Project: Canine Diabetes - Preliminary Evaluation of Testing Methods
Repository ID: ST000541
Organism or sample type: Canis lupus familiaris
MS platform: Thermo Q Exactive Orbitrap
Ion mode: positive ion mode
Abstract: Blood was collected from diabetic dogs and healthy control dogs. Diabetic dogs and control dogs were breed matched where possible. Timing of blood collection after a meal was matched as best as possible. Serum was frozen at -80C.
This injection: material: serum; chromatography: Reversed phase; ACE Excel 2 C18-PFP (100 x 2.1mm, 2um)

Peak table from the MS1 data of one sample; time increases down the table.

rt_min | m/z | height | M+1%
0.69 | 706.6409 | 1.5e5 | -
0.69 | 600.7038 | 1.5e5 | -
0.69 | 120.0030 | 9.3e5 | -
0.69 | 179.0900 | 8.5e5 | -
0.69 | 355.0565 | 7.9e5 | -
0.69 | 265.0875 | 5.1e5 | -
0.69 | 124.0367 | 3.9e5 | -
0.69 | 180.0739 | 2.5e5 | -
0.69 | 183.1101 | 2.1e5 | -
0.69 | 298.7966 | 1.6e5 | -
0.70 | 185.9595 | 9.3e5 | -
0.70 | 211.1412 | 7.9e5 | -
0.70 | 237.9724 | 4.9e5 | -
0.70 | 500.6798 | 4.7e5 | -
0.70 | 498.6827 | 4.6e5 | -
0.70 | 209.0897 | 3.8e5 | -
0.70 | 556.6412 | 3.2e5 | -
0.70 | 138.0523 | 3.1e5 | -
0.70 | 458.6956 | 3.0e5 | -
0.70 | 152.0681 | 3.0e5 | -
0.70 | 456.6981 | 2.9e5 | -
0.70 | 295.9305 | 2.6e5 | -
0.70 | 79.9897 | 2.4e5 | -
0.70 | 514.6569 | 1.8e5 | -
0.70 | 212.8386 | 1.1e6 | -
0.70 | 214.8356 | 1.1e6 | -
0.70 | 150.0134 | 1.1e6 | -
0.70 | 128.0316 | 1.1e6 | -
0.70 | 274.7909 | 1.0e6 | -
0.70 | 260.8139 | 9.2e5 | -
0.70 | 330.7522 | 8.9e5 | -
0.70 | 154.8800 | 8.5e5 | -
0.70 | 388.7106 | 7.6e5 | -
0.70 | 318.7724 | 6.3e5 | -
0.70 | 156.8772 | 6.2e5 | -
0.70 | 332.7496 | 5.7e5 | -
0.70 | 328.7554 | 5.1e5 | -
0.70 | 271.0395 | 3.7e5 | -
0.70 | 257.9983 | 3.4e5 | -
0.70 | 558.6384 | 3.0e5 | -
0.70 | 112.0365 | 2.2e5 | -
0.70 | 334.7461 | 1.8e5 | -
0.70 | 288.7677 | 1.7e5 | -
0.70 | 370.7398 | 1.2e6 | -
0.70 | 176.1153 | 1.0e6 | -
0.70 | 490.6508 | 9.6e5 | -
0.70 | 488.6539 | 8.5e5 | -
0.70 | 376.7310 | 8.3e5 | -
0.70 | 428.6981 | 8.0e5 | -
0.70 | 434.6893 | 8.0e5 | -
0.70 | 345.8573 | 6.7e5 | -
0.70 | 390.7075 | 6.6e5 | -
0.70 | 157.0735 | 6.6e5 | -
0.70 | 343.8601 | 6.3e5 | -
0.70 | 116.0704 | 6.3e5 | -
0.70 | 492.6484 | 6.0e5 | -
0.70 | 548.6098 | 5.4e5 | -
0.70 | 229.9405 | 5.3e5 | -
0.70 | 448.6662 | 5.1e5 | -
0.70 | 446.6688 | 4.8e5 | -
0.70 | 177.0243 | 4.7e5 | -
0.70 | 70.0649 | 4.3e5 | -
0.70 | 112.0867 | 4.2e5 | -
0.70 | 550.6057 | 4.1e5 | -
0.70 | 162.1599 | 4.1e5 | -
0.70 | 403.8160 | 3.9e5 | -
0.70 | 109.0759 | 3.9e5 | -
0.70 | 386.7137 | 3.8e5 | -
0.70 | 76.0393 | 3.7e5 | -
0.70 | 461.7752 | 3.3e5 | -
0.70 | 216.8325 | 3.1e5 | -
0.70 | 82.0522 | 3.0e5 | -
0.70 | 401.8193 | 2.8e5 | -
0.70 | 158.0920 | 2.5e5 | -
0.70 | 276.7882 | 2.5e5 | -
0.70 | 207.9713 | 2.3e5 | -
0.70 | 171.0164 | 2.1e5 | -
0.70 | 347.8544 | 2.0e5 | -
0.70 | 405.8128 | 1.9e5 | -
0.70 | 303.8733 | 1.7e5 | -
0.70 | 243.9172 | 1.6e5 | -
0.71 | 285.9018 | 1.3e6 | -
0.71 | 494.8414 | 9.4e5 | -
0.71 | 287.8992 | 8.6e5 | -
0.71 | 492.8447 | 6.6e5 | -
0.71 | 380.9213 | 6.2e5 | -
0.71 | 496.8393 | 5.5e5 | -
0.71 | 366.9121 | 4.9e5 | -
0.71 | 364.9150 | 4.5e5 | -
0.71 | 224.1127 | 4.3e5 | -
0.71 | 322.9629 | 3.9e5 | -
0.71 | 221.9877 | 3.6e5 | -
0.71 | 184.1080 | 3.3e5 | -
0.71 | 171.9812 | 3.2e5 | -
0.71 | 328.9976 | 2.9e5 | -
0.71 | 424.8702 | 2.8e5 | -
0.71 | 186.1594 | 2.8e5 | -
0.71 | 124.8971 | 2.5e5 | -
0.71 | 164.0736 | 2.5e5 | -
0.71 | 163.9777 | 2.5e5 | -
0.71 | 184.0727 | 2.4e5 | -
0.71 | 336.9397 | 2.4e5 | -
0.71 | 334.9421 | 2.4e5 | -
0.71 | 255.0588 | 1.9e5 | -
0.71 | 289.8958 | 1.8e5 | -
0.71 | 225.0337 | 1.0e6 | -
0.71 | 207.0133 | 8.9e5 | -
0.71 | 306.9566 | 8.2e5 | -
0.71 | 408.0065 | 6.5e5 | -
0.71 | 187.0297 | 6.2e5 | -
0.71 | 250.9955 | 4.9e5 | -
0.71 | 308.9531 | 4.8e5 | -
0.71 | 316.9843 | 4.6e5 | -
0.71 | 259.0273 | 3.3e5 | -
0.71 | 410.0040 | 2.3e5 | -
0.71 | 172.0575 | 2.3e5 | -
0.71 | 422.8737 | 2.2e5 | -
0.71 | 480.8330 | 1.9e5 | -
0.71 | 482.8288 | 1.8e5 | -
0.71 | 350.0484 | 1.2e6 | -
0.71 | 150.0755 | 6.7e5 | -
0.71 | 316.0543 | 6.6e5 | -
0.71 | 115.0753 | 6.1e5 | -
0.71 | 244.0785 | 4.8e5 | -
0.71 | 338.0353 | 4.8e5 | -
0.71 | 129.0908 | 4.5e5 | -
0.71 | 359.0906 | 3.8e5 | -
0.71 | 371.1022 | 3.4e5 | -
0.71 | 214.0561 | 3.2e5 | -
0.71 | 429.0617 | 3.2e5 | -
0.71 | 203.3546 | 2.5e5 | -
0.72 | 271.0773 | 4.4e5 | -
0.72 | 337.1082 | 3.4e5 | -
0.72 | 215.0689 | 3.4e5 | -
0.72 | 88.0393 | 3.0e5 | -
0.72 | 251.0354 | 1.6e5 | -
0.72 | 265.0685 | 9.4e5 | -
0.72 | 205.0674 | 6.5e5 | -
0.72 | 167.0211 | 3.4e5 | -
0.72 | 101.0708 | 1.0e6 | -
0.72 | 186.0350 | 5.3e5 | -
0.72 | 349.1209 | 5.2e5 | -
0.72 | 87.0440 | 5.1e5 | -
0.72 | 114.5622 | 4.9e5 | -
0.72 | 206.1235 | 3.7e5 | -
0.72 | 205.1285 | 3.7e5 | -
0.72 | 134.0448 | 3.2e5 | -
0.72 | 81.0443 | 2.8e5 | -
0.72 | 139.1113 | 1.8e5 | -
0.72 | 288.0747 | 1.8e5 | -
0.72 | 74.0233 | 1.7e5 | -
0.73 | 74.0600 | 1.1e6 | -
0.73 | 109.0283 | 9.8e5 | 6
0.73 | 157.1221 | 3.2e5 | -
0.73 | 111.0804 | 2.3e5 | -
0.73 | 81.0335 | 1.8e5 | -
0.73 | 162.0755 | 1.6e5 | -
0.73 | 171.0889 | 1.1e6 | -
0.73 | 342.1383 | 5.7e5 | 12
0.73 | 96.0675 | 4.0e5 | -
0.73 | 247.0593 | 3.8e5 | -
0.73 | 168.0652 | 3.0e5 | -
0.73 | 210.0866 | 2.2e5 | -
0.73 | 343.1223 | 2.1e5 | -
0.73 | 73.0283 | 1.7e5 | -
0.73 | 117.0545 | 1.1e6 | 6
0.73 | 152.0372 | 9.8e5 | -
0.73 | 154.0474 | 6.8e5 | -
0.73 | 174.1596 | 2.5e5 | -
0.73 | 183.0857 | 1.7e5 | -
0.74 | 263.0724 | 3.6e5 | -
0.74 | 407.0744 | 1.9e5 | -
0.74 | 186.0754 | 1.8e5 | -
0.74 | 115.0500 | 1.6e5 | -
0.74 | 204.0857 | 6.2e5 | -
0.74 | 290.0746 | 5.2e5 | -
0.74 | 357.1062 | 3.5e5 | -
0.74 | 229.0488 | 3.1e5 | -
0.74 | 289.0907 | 2.0e5 | -
0.74 | 390.1044 | 8.1e5 | -
0.74 | 138.0217 | 2.0e5 | -
0.74 | 116.0525 | 1.5e5 | -
0.75 | 468.1404 | 9.3e5 | 18
0.75 | 218.1494 | 6.0e5 | -
0.75 | 177.1231 | 2.9e5 | -
0.75 | 467.1439 | 2.6e5 | -
0.75 | 263.0853 | 2.4e5 | -
0.75 | 446.1581 | 2.4e5 | -
0.75 | 445.0848 | 1.7e5 | -
0.75 | 245.0736 | 1.0e6 | 9
0.75 | 263.1107 | 5.7e5 | 10
0.75 | 205.1542 | 5.3e5 | -
0.75 | 102.0661 | 2.4e5 | -
0.76 | 120.1018 | 8.7e5 | -
0.76 | 122.0688 | 7.1e5 | -
0.76 | 265.0224 | 3.6e5 | -
0.76 | 154.1336 | 3.5e5 | -
0.76 | 302.1337 | 2.7e5 | -
0.76 | 186.1235 | 2.5e5 | -
0.76 | 303.0845 | 2.0e5 | -
0.76 | 204.0085 | 1.2e6 | 5
0.76 | 220.1050 | 8.8e5 | 10
0.76 | 170.0420 | 6.2e5 | -
0.77 | 214.0583 | 1.1e6 | 6
0.77 | 83.0215 | 4.9e5 | -
0.77 | 353.0801 | 3.7e5 | -
0.77 | 178.1071 | 2.7e5 | -
0.77 | 122.0267 | 2.7e5 | -
0.77 | 363.1298 | 2.6e5 | -
0.77 | 373.1795 | 2.5e5 | -
0.77 | 156.0418 | 1.2e6 | -
0.77 | 308.2170 | 8.0e5 | 17
0.77 | 305.1132 | 6.9e5 | -
0.77 | 255.1067 | 3.5e5 | -
0.77 | 358.2072 | 2.2e5 | -
0.78 | 164.1279 | 1.1e6 | 7
0.78 | 315.1628 | 6.4e5 | -
0.78 | 220.0663 | 5.0e5 | -
0.78 | 210.0165 | 4.3e5 | -
0.78 | 70.0650 | 2.1e5 | -
0.78 | 119.0337 | 9.0e5 | -
0.78 | 149.0265 | 6.8e5 | -
0.78 | 164.0915 | 6.1e5 | -
0.78 | 201.9833 | 5.0e5 | -
0.78 | 281.2062 | 4.2e5 | -
0.78 | 177.0994 | 3.5e5 | -
0.78 | 357.0695 | 2.7e5 | -
0.78 | 74.0233 | 2.5e5 | -
0.78 | 237.0384 | 1.8e5 | -
0.78 | 137.0445 | 1.7e5 | -
0.78 | 91.0390 | 1.7e5 | -
0.78 | 113.0709 | 4.3e5 | -
0.78 | 273.1201 | 2.7e5 | -
0.78 | 309.1283 | 2.6e5 | -
0.78 | 296.0466 | 2.3e5 | -
0.79 | 269.0535 | 7.7e5 | -
0.79 | 143.1065 | 3.6e5 | -
0.79 | 259.0251 | 3.2e5 | -
0.79 | 141.0908 | 2.9e5 | -
0.79 | 208.0811 | 9.0e5 | 9
0.79 | 156.0358 | 4.5e5 | -
0.79 | 182.9503 | 4.3e5 | -
0.79 | 209.0594 | 2.2e5 | -
0.79 | 86.0600 | 2.1e5 | -
0.79 | 191.9709 | 1.8e5 | -
0.79 | 238.0126 | 1.7e5 | -
0.79 | 106.0501 | 1.6e5 | -
0.79 | 267.0378 | 1.6e5 | -
0.79 | 105.0260 | 1.6e5 | -
0.79 | 104.5279 | 5.2e5 | -
0.79 | 192.9789 | 4.9e5 | -
0.79 | 230.0630 | 3.9e5 | -
0.79 | 88.0757 | 3.8e5 | -
0.79 | 191.0498 | 3.5e5 | -
0.79 | 225.1074 | 3.2e5 | -
0.79 | 154.0315 | 3.0e5 | -
0.79 | 107.0309 | 2.9e5 | -
0.79 | 325.0209 | 2.1e5 | -
0.79 | 335.0500 | 2.0e5 | -
0.79 | 112.5299 | 1.9e5 | -
0.79 | 86.5177 | 1.9e5 | -
0.79 | 113.0960 | 1.8e5 | -
0.80 | 95.5227 | 8.3e5 | -
0.80 | 289.0447 | 4.7e5 | -
0.80 | 153.0121 | 3.4e5 | -
0.80 | 148.0961 | 3.1e5 | -
0.80 | 352.2426 | 2.5e5 | -
0.80 | 248.9464 | 2.0e5 | -
0.80 | 99.0185 | 2.0e5 | -
0.80 | 131.0010 | 1.7e5 | -
0.80 | 310.1124 | 8.4e5 | -
0.80 | 168.0427 | 6.9e5 | -
0.80 | 203.0147 | 6.7e5 | -
0.80 | 224.0476 | 5.0e5 | -
0.80 | 160.0478 | 4.4e5 | -
0.80 | 305.0171 | 2.3e5 | -
0.80 | 73.0883 | 1.7e5 | -
0.80 | 131.0562 | 6.7e5 | -
0.80 | 113.0319 | 5.5e5 | -
0.80 | 178.0244 | 4.9e5 | -
0.80 | 243.0033 | 4.7e5 | -
0.80 | 127.0752 | 3.9e5 | -
0.80 | 238.9909 | 3.5e5 | -
0.80 | 113.0233 | 3.0e5 | -
0.80 | 317.0943 | 2.5e5 | -
0.80 | 189.0339 | 2.5e5 | -
0.80 | 88.0506 | 1.8e5 | -
0.81 | 137.5265 | 9.0e5 | -
0.81 | 227.0600 | 4.8e5 | -
0.81 | 160.0963 | 4.3e5 | -
0.81 | 99.0553 | 3.2e5 | -
0.81 | 149.0342 | 2.9e5 | -
0.81 | 332.0939 | 2.9e5 | -
0.81 | 178.0891 | 2.8e5 | -
0.81 | 136.5074 | 2.8e5 | -
0.81 | 73.0396 | 2.3e5 | -
0.81 | 222.0964 | 2.1e5 | -
0.81 | 105.0674 | 2.1e5 | -
0.81 | 121.0931 | 2.0e5 | -
0.81 | 292.1020 | 2.0e5 | -
0.81 | 197.0068 | 1.6e5 | -
0.81 | 148.0379 | 9.3e5 | -
0.81 | 260.0581 | 6.2e5 | 28
0.81 | 105.1040 | 4.2e5 | -
0.81 | 177.1593 | 2.5e5 | -
0.81 | 341.0746 | 2.1e5 | -
0.81 | 281.0795 | 1.7e5 | -
0.81 | 247.0417 | 1.6e5 | -
0.81 | 135.0843 | 2.1e5 | -
0.82 | 189.0227 | 3.4e5 | -
0.82 | 361.0650 | 2.1e5 | -
0.82 | 271.0677 | 1.8e5 | -
0.82 | 377.0376 | 1.7e5 | -
0.82 | 99.0440 | 1.2e6 | -
0.82 | 263.0705 | 8.6e5 | 18
0.82 | 173.0416 | 3.9e5 | -
0.82 | 192.0459 | 2.8e5 | -
0.82 | 407.0713 | 2.5e5 | -
0.82 | 141.0360 | 1.8e5 | -
0.82 | 85.0647 | 1.6e5 | -
0.82 | 115.0868 | 8.4e5 | -
0.82 | 146.0809 | 8.3e5 | -
0.82 | 152.0467 | 7.1e5 | -
0.82 | 111.0439 | 6.5e5 | -
0.82 | 413.0952 | 3.3e5 | -
0.82 | 177.0865 | 3.0e5 | -
0.82 | 254.9707 | 2.6e5 | -
0.82 | 154.0164 | 2.4e5 | -
0.82 | 190.0418 | 2.2e5 | -
0.82 | 151.0275 | 2.0e5 | -
0.82 | 173.0918 | 2.0e5 | -
0.82 | 162.1121 | 2.0e5 | -
0.82 | 230.0724 | 1.9e5 | -
0.82 | 274.0683 | 1.9e5 | -
0.82 | 245.1798 | 1.9e5 | -
0.83 | 264.9997 | 8.2e5 | 13
0.83 | 266.0824 | 7.7e5 | 24
0.83 | 192.0351 | 5.9e5 | 21
0.83 | 191.1021 | 4.8e5 | -
0.83 | 143.5432 | 3.4e5 | -
0.83 | 213.5671 | 1.7e5 | -
0.83 | 122.5279 | 7.7e5 | -
0.83 | 147.0650 | 6.8e5 | -
0.83 | 81.0334 | 5.8e5 | -
0.83 | 266.1236 | 5.1e5 | -
0.83 | 243.1828 | 4.5e5 | -
0.83 | 134.0444 | 4.4e5 | -
0.83 | 114.0549 | 3.7e5 | -
0.83 | 91.0274 | 3.4e5 | -
0.83 | 111.0551 | 3.0e5 | -
0.83 | 183.1053 | 2.3e5 | -
0.83 | 204.5620 | 1.9e5 | -
0.83 | 83.0490 | 1.8e5 | -
0.83 | 275.1340 | 6.0e5 | -
0.83 | 142.0609 | 2.4e5 | -
0.83 | 156.0258 | 1.8e5 | -
0.83 | 83.0216 | 1.6e5 | -
0.84 | 231.0104 | 8.2e5 | -
0.84 | 204.0295 | 7.8e5 | -
0.84 | 226.0550 | 7.7e5 | -
0.84 | 132.0350 | 3.5e5 | -
0.84 | 246.1805 | 3.0e5 | -
0.84 | 125.0959 | 3.0e5 | -
0.84 | 109.1011 | 2.0e5 | -
0.84 | 123.5444 | 1.6e5 | -
0.84 | 123.0437 | 1.6e5 | -
0.84 | 133.0495 | 3.3e5 | -
0.84 | 191.0180 | 3.0e5 | -
0.84 | 124.5252 | 1.8e5 | -
0.84 | 263.9918 | 1.8e5 | -
0.84 | 111.0200 | 1.5e5 | -
0.84 | 91.0275 | 3.8e5 | -
0.84 | 157.0856 | 2.2e5 | -
0.84 | 159.0622 | 2.2e5 | -
0.84 | 125.0596 | 2.1e5 | -
0.84 | 139.5195 | 2.1e5 | -
0.84 | 127.1115 | 1.8e5 | -
0.84 | 206.0253 | 1.8e5 | -
0.85 | 200.0227 | 3.2e5 | -
0.85 | 205.0814 | 2.4e5 | -
0.85 | 119.0697 | 2.1e5 | -
0.85 | 81.5205 | 6.7e5 | -
0.85 | 184.0428 | 2.5e5 | -
0.85 | 235.0918 | 2.2e5 | -
0.85 | 231.1333 | 1.1e6 | 11
0.85 | 137.0804 | 5.7e5 | -
0.85 | 160.0342 | 2.7e5 | -
0.86 | 211.0431 | 9.4e5 | -
0.86 | 134.0267 | 9.4e5 | -
0.86 | 103.0500 | 4.1e5 | -
0.86 | 188.0344 | 3.3e5 | -
0.86 | 188.1022 | 3.0e5 | -
0.86 | 112.0502 | 2.5e5 | -
0.86 | 130.5253 | 2.1e5 | -
0.86 | 188.1751 | 2.1e5 | -
0.86 | 257.0734 | 1.1e6 | 14
0.86 | 365.1044 | 3.8e5 | -
0.86 | 143.5264 | 2.8e5 | -
0.86 | 360.1493 | 2.0e5 | -
0.86 | 117.5358 | 2.0e5 | -
